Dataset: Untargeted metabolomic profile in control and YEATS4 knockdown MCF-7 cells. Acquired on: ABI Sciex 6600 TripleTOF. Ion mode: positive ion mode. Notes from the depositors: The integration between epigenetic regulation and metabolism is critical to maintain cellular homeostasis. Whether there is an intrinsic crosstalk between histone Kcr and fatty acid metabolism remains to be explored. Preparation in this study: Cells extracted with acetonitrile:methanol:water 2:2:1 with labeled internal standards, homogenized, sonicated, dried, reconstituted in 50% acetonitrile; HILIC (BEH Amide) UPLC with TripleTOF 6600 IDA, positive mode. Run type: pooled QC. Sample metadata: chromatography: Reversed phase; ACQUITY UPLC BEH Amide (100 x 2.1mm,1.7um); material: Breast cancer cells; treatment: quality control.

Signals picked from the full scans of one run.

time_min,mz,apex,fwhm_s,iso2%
2.38,149.028,1.4e4,28,-
2.38,266.098,1.1e4,13,-
2.38,343.308,5.1e3,5,-
2.38,359.250,3.8e3,3,-
2.38,650.466,2.8e3,4,-
2.38,529.381,2.8e3,4,-
2.38,310.213,2.6e3,17,-
2.38,212.172,1.9e3,10,-
2.38,737.585,1.6e3,7,-
2.38,240.241,1.6e3,5,-
2.39,298.108,4.9e3,13,-
2.39,464.404,3.0e3,10,-
2.39,648.448,2.0e3,5,-
2.40,722.564,1.1e4,4,-
2.40,538.503,2.3e3,4,-
2.40,239.098,1.5e3,13,-
2.41,145.080,7.2e3,16,-
2.41,462.389,3.2e3,6,-
2.41,157.081,3.0e3,19,-
2.41,301.153,2.0e3,17,-
2.41,138.058,1.7e3,5,-
2.42,193.114,7.3e3,6,-
2.42,218.100,7.0e3,14,-
2.42,510.472,6.8e3,3,-
2.42,175.092,6.1e3,17,-
2.42,728.605,5.5e3,11,-
2.42,691.602,4.9e3,7,-
2.42,284.109,3.8e3,13,-
2.42,452.238,3.8e3,2,-
2.42,309.139,3.1e3,11,-
2.42,84.083,2.6e3,44,-
2.42,622.433,1.6e3,6,-
2.43,238.116,6.7e3,5,-
2.43,536.428,6.6e3,9,-
2.43,192.109,4.9e3,5,-
2.43,386.340,3.1e3,6,-
2.43,371.282,2.6e3,7,-
2.43,120.084,2.4e3,3,-
2.43,242.067,2.1e3,5,-
2.43,140.006,1.8e3,13,-
2.43,200.054,1.8e3,5,-
2.43,313.167,1.6e3,5,-
2.44,493.312,2.0e3,3,-
2.44,511.323,1.8e3,3,-
2.45,150.117,1.2e4,3,-
2.45,170.097,1.1e4,8,-
2.45,98.978,5.1e3,14,-
2.45,394.322,2.8e3,7,-
2.45,482.440,2.7e3,3,-
2.46,166.077,7.0e3,5,-
2.46,392.307,5.2e3,6,-
2.46,700.571,3.4e3,9,-
2.48,263.094,4.1e3,5,-
2.48,112.053,2.3e3,15,-
2.48,611.217,2.0e3,6,-
2.49,109.054,1.2e4,7,-
2.49,135.656,7.5e3,6,-
2.49,715.602,5.2e3,12,-
2.49,717.620,3.6e3,8,-
2.49,345.147,2.1e3,8,-
2.49,371.783,1.9e3,8,-
2.49,722.073,1.9e3,4,-
2.49,811.569,1.6e3,7,-
2.49,522.412,1.6e3,4,-
2.49,529.377,1.6e3,3,-
2.49,280.174,1.6e3,9,-
2.50,110.074,6.4e3,7,-
2.50,829.717,4.5e3,3,-
2.50,649.553,3.6e3,5,-
2.50,506.379,3.3e3,8,-
2.50,158.048,3.0e3,4,-
2.50,521.116,2.4e3,6,-
2.50,853.718,1.6e3,10,-
2.51,743.563,4.3e3,5,-
2.51,94.042,3.9e3,6,-
2.51,422.357,3.3e3,7,-
2.51,386.058,3.2e3,8,-
2.51,92.027,2.1e3,7,-
2.51,777.527,1.9e3,5,-
2.52,739.545,1.1e4,5,-
2.52,428.391,1.1e4,4,-
2.52,271.126,6.6e3,4,-
2.52,370.310,5.7e3,6,-
2.52,453.362,4.0e3,10,-
2.52,685.234,2.6e3,5,-
2.52,432.341,2.0e3,8,-
2.53,711.571,1.1e4,4,-
2.53,713.530,8.8e3,4,-
2.53,217.115,3.8e3,22,-
2.53,610.212,3.0e3,5,-
2.53,516.362,2.3e3,4,-
2.53,518.450,2.1e3,5,-
2.54,494.380,6.5e3,10,19
2.54,317.202,6.4e3,6,-
2.54,695.539,5.5e3,3,-
2.54,297.150,4.2e3,8,-
2.54,536.190,4.0e3,5,-
2.54,366.290,4.0e3,6,-
2.54,615.864,2.0e3,2,-
2.55,855.669,6.9e3,3,-
2.55,544.359,5.8e3,10,-
2.55,687.571,5.4e3,7,-
2.55,343.308,5.1e3,3,-
2.55,656.489,3.9e3,5,-
2.55,319.013,3.4e3,4,-
2.55,563.094,3.2e3,4,-
2.55,414.374,3.2e3,4,-
2.55,388.241,2.4e3,8,-
2.56,634.505,1.3e4,4,14
2.56,661.554,1.2e4,4,-
2.56,632.490,9.0e3,4,-
2.56,267.068,5.8e3,4,-
2.56,654.477,5.0e3,5,-
2.56,831.672,4.8e3,3,-
2.56,184.078,4.3e3,4,-
2.56,289.051,3.6e3,4,-
2.56,328.223,3.3e3,10,-
2.56,527.116,2.8e3,3,-
2.56,310.211,2.6e3,7,-
2.56,533.133,2.5e3,4,-
2.56,819.668,2.4e3,3,-
2.56,585.078,2.3e3,4,-
2.56,631.478,2.2e3,4,-
2.56,839.737,1.9e3,4,-
2.56,490.424,1.8e3,3,-
2.56,224.075,1.8e3,4,-
2.56,208.054,1.8e3,3,-
2.56,655.476,1.7e3,5,-
2.56,663.569,1.6e3,9,-
2.56,575.521,1.6e3,3,-
2.57,809.686,1.1e4,4,-
2.57,829.713,5.6e3,4,-
2.57,717.585,5.0e3,3,-
2.57,133.054,4.1e3,4,-
2.57,803.695,3.2e3,4,-
2.57,96.011,2.6e3,4,-
2.57,841.752,2.3e3,5,-
2.57,487.128,2.1e3,5,-
2.57,801.681,1.9e3,14,-
2.57,70.031,1.7e3,4,-
2.57,210.087,1.5e3,18,-
2.58,647.537,1.4e4,3,22
2.58,799.701,6.9e3,4,-
2.58,123.059,5.1e3,15,-
2.58,797.684,3.9e3,4,-
2.58,298.108,3.6e3,7,-
2.58,827.697,3.5e3,7,-
2.58,604.458,3.2e3,5,-
2.58,598.411,3.0e3,9,-
2.58,250.996,3.0e3,5,-
2.58,464.402,2.7e3,4,-
2.58,855.731,2.5e3,3,-
2.58,620.490,2.3e3,4,-
2.58,775.659,2.3e3,7,-
2.58,220.113,1.7e3,4,-
2.58,779.635,1.6e3,5,-
2.59,398.342,1.5e4,3,-
2.59,466.347,1.4e4,5,-
2.59,257.122,8.2e3,5,-
2.59,783.670,7.8e3,3,-
2.59,628.459,6.7e3,6,-
2.59,578.440,6.2e3,8,-
2.59,626.443,5.7e3,5,-
2.59,210.192,2.4e3,4,-
2.59,580.457,2.3e3,6,-
2.59,602.438,1.8e3,2,-
2.59,314.190,1.7e3,3,-
2.59,280.172,1.5e3,6,-
2.60,344.293,6.2e3,5,-
2.60,353.201,4.3e3,4,-
2.60,757.649,3.7e3,5,-
2.60,525.396,3.2e3,4,-
2.60,462.387,2.4e3,5,-
2.61,272.110,6.8e3,3,-
2.61,386.340,2.1e3,4,-
2.61,520.178,1.6e3,3,-
2.62,120.022,5.0e3,5,-
2.62,94.042,4.9e3,8,-
2.64,273.093,1.5e4,4,-
2.64,436.371,1.5e4,3,-
2.64,699.569,7.7e3,3,-
2.64,181.015,6.0e3,3,-
2.64,342.275,4.4e3,6,-
2.64,371.329,2.4e3,8,-
2.64,600.423,2.2e3,10,-
2.64,92.026,2.2e3,3,-
2.64,100.938,2.1e3,84,-
2.64,768.591,1.8e3,6,-
2.64,140.086,1.8e3,15,-
2.65,434.359,1.5e4,4,-
2.65,175.007,1.1e4,5,-
2.65,508.393,8.2e3,4,-
2.65,731.636,6.7e3,3,-
2.65,86.073,6.2e3,5,-
2.65,373.327,6.2e3,3,-
2.65,751.604,5.9e3,3,-
2.65,136.637,5.2e3,7,-
2.66,227.132,9.8e3,4,-
2.66,370.307,3.7e3,4,-
2.67,739.543,1.0e4,3,-
2.67,552.423,7.0e3,6,-
2.67,309.138,3.3e3,2,-
2.67,649.552,2.8e3,4,-
2.67,796.562,2.7e3,6,-
2.67,777.538,2.0e3,4,-
2.67,602.317,1.6e3,3,-
2.67,169.136,1.6e3,5,-
2.67,763.632,1.6e3,5,-
2.68,711.566,7.2e3,3,-
2.68,783.546,5.7e3,4,-
2.68,808.620,4.4e3,6,-
2.68,518.341,4.3e3,7,-
2.68,770.544,3.8e3,4,-
2.68,610.205,2.6e3,13,-
2.68,752.556,2.4e3,4,-
2.68,184.084,2.3e3,7,-
2.68,213.121,2.0e3,5,-
2.68,521.362,2.0e3,3,-
2.68,758.254,2.0e3,8,-
2.68,686.229,2.0e3,9,-
2.68,857.751,2.0e3,6,-
2.68,841.506,2.0e3,4,-
2.68,565.191,1.6e3,3,-
2.68,662.090,1.6e3,5,-
2.68,462.165,1.6e3,4,-
2.69,715.095,5.3e3,9,-
2.69,409.339,4.6e3,2,-
2.69,687.570,4.5e3,4,-
2.69,572.388,3.8e3,4,-
2.69,381.177,2.5e3,4,-
2.69,610.212,2.3e3,13,-
2.69,567.483,2.1e3,3,-
2.69,506.384,2.0e3,6,-
2.69,113.726,2.0e3,7,-
2.69,833.693,1.6e3,6,-
2.69,812.526,1.6e3,6,-
2.69,102.935,1.6e3,29,-
2.70,542.209,7.5e3,5,-
2.70,546.374,6.3e3,6,-
2.70,714.537,5.0e3,2,-
2.70,263.106,4.5e3,4,-
2.70,561.218,3.9e3,3,-
2.70,693.576,3.4e3,6,-
2.70,311.127,2.9e3,6,-
2.70,568.359,2.5e3,6,-
2.70,562.346,2.3e3,5,-
2.70,366.293,2.3e3,3,-
2.70,564.428,2.2e3,10,-
2.70,603.089,2.0e3,9,-
2.70,852.705,2.0e3,5,-
2.70,930.598,2.0e3,5,-
2.70,446.070,2.0e3,9,-
2.70,476.325,1.6e3,4,-
2.70,823.667,1.6e3,6,-
2.70,283.125,1.6e3,6,-
2.70,532.358,1.6e3,5,-
2.70,545.212,1.6e3,5,-
2.70,504.330,1.6e3,6,-
2.71,673.557,1.5e4,4,-
2.71,632.491,6.2e3,4,-
2.71,647.187,4.9e3,5,-
2.71,713.526,4.9e3,4,-
2.71,265.114,4.2e3,7,-
2.71,695.537,3.6e3,2,-
2.71,783.606,3.3e3,5,-
2.71,827.707,3.0e3,5,-
2.71,298.105,2.0e3,6,-
2.71,516.328,2.0e3,6,-
2.71,806.603,2.0e3,11,-
2.71,605.083,2.0e3,7,-
2.71,560.331,2.0e3,4,-
2.71,280.109,1.6e3,7,-
2.71,415.110,1.6e3,6,-
2.71,565.428,1.6e3,7,-
2.71,464.335,1.6e3,6,-
2.71,247.101,1.6e3,14,-
2.71,477.198,1.6e3,8,-
2.71,759.250,1.6e3,7,-
2.71,178.081,1.6e3,5,-
2.71,554.078,1.6e3,7,-
2.72,267.118,1.6e4,4,-
2.72,634.504,1.5e4,3,-
2.72,317.201,1.2e4,3,-
2.72,706.568,9.5e3,15,17
2.72,661.553,9.4e3,4,-
2.72,538.404,9.2e3,3,-
2.72,371.329,4.3e3,6,-
2.72,711.098,3.9e3,19,-
2.72,720.592,3.5e3,12,-
2.72,607.085,3.4e3,21,-
2.72,450.072,3.2e3,7,-
2.72,809.617,2.5e3,10,-
2.72,788.639,2.4e3,7,-
2.72,438.310,2.2e3,4,-
2.72,648.535,2.2e3,4,-
2.72,503.068,2.2e3,7,-
2.72,656.491,2.1e3,4,-
2.72,495.081,2.0e3,6,-
2.72,258.119,2.0e3,5,-
2.72,584.393,2.0e3,4,-
2.72,719.091,1.6e3,7,-
2.72,603.380,1.6e3,3,-
2.72,757.591,1.6e3,11,-
2.72,175.092,1.6e3,10,-
2.73,344.293,8.3e3,3,-
2.73,312.122,7.6e3,7,-
2.73,719.598,7.2e3,9,-
2.73,536.394,6.6e3,7,-
2.73,731.572,5.9e3,18,-
2.73,831.731,5.8e3,2,-
2.73,544.209,5.3e3,2,-
2.73,112.053,5.2e3,4,-
2.73,204.132,4.8e3,5,-
2.73,102.130,3.3e3,6,-
2.73,604.457,3.3e3,4,-
2.73,646.187,3.3e3,5,-
2.73,548.386,3.0e3,4,-
2.73,630.473,3.0e3,3,-
2.73,684.230,2.8e3,11,-
2.73,679.545,2.7e3,7,-
2.73,247.106,1.8e3,5,-
2.74,371.096,8.6e3,6,-
2.74,647.539,7.4e3,3,-
2.74,628.457,6.6e3,2,-
2.74,293.115,4.8e3,7,-
2.74,501.077,3.4e3,6,-
2.74,658.094,3.1e3,21,-
2.74,803.700,3.1e3,4,-
2.74,83.012,3.0e3,16,-
2.74,388.246,2.3e3,7,-
2.74,832.731,2.2e3,6,-
2.74,468.083,2.2e3,6,-
2.74,391.300,1.8e3,8,-
2.74,663.480,1.8e3,12,-
2.74,416.099,1.6e3,4,-
2.75,294.112,1.2e4,7,-
2.75,466.348,8.9e3,4,-
2.75,388.241,4.7e3,6,-
2.75,342.276,4.0e3,4,-
2.75,470.332,3.0e3,3,-
2.75,803.692,2.8e3,6,-
2.75,711.104,2.6e3,6,-
2.75,717.090,2.6e3,21,-
2.75,310.213,2.3e3,15,-
2.75,329.015,2.3e3,7,-
2.75,389.107,2.0e3,8,-
2.75,494.087,1.7e3,7,-
2.75,259.101,1.6e3,4,-
2.76,713.095,5.4e3,14,-
2.76,497.079,4.5e3,9,-
2.76,660.089,3.9e3,9,-
2.76,499.077,3.8e3,22,-
2.76,250.996,3.3e3,24,-
2.76,605.089,2.7e3,20,-
2.76,580.453,2.4e3,5,-
2.76,662.087,2.4e3,16,-
2.76,656.096,2.3e3,9,-
2.76,444.076,1.9e3,6,-
2.76,572.063,1.8e3,7,-
2.76,555.414,1.6e3,3,-
2.77,578.441,7.8e3,3,-
2.77,452.331,4.6e3,3,-
2.77,198.154,2.7e3,6,-
2.77,316.259,2.6e3,6,-
2.77,679.536,1.8e3,7,-
2.78,520.360,9.5e3,6,-
2.78,478.349,3.5e3,8,-
2.79,760.617,1.6e4,12,-
2.79,144.085,1.5e4,3,-
2.79,717.584,1.1e4,3,-
2.79,598.409,4.1e3,3,-
2.79,536.187,2.2e3,20,-
2.79,691.562,1.6e3,6,-
2.80,704.553,1.1e4,11,-
2.80,552.425,8.3e3,3,-
2.80,574.340,6.5e3,4,-
2.80,398.164,3.0e3,4,-
2.80,345.234,1.6e3,4,-
2.81,87.046,9.4e3,3,-
2.81,452.295,4.1e3,4,-
2.81,566.477,3.6e3,3,-
2.81,226.091,2.4e3,7,-
2.81,572.323,1.6e3,5,-
2.82,538.407,7.1e3,4,-
2.83,544.360,2.7e3,4,-
2.83,506.343,1.8e3,6,-
2.85,204.130,1.3e4,3,-
2.85,693.583,4.0e3,3,-
2.85,186.119,3.7e3,3,-
2.85,86.098,1.7e3,4,-
2.85,318.311,1.7e3,5,-
2.86,303.185,1.3e4,3,-
2.86,166.078,7.3e3,5,-
2.86,354.158,7.2e3,4,-
2.86,504.326,6.1e3,4,-
2.86,834.564,5.2e3,11,-
2.86,464.331,3.4e3,6,-
2.86,864.610,2.6e3,16,-
2.86,341.320,2.5e3,3,-
2.86,438.314,2.0e3,3,-
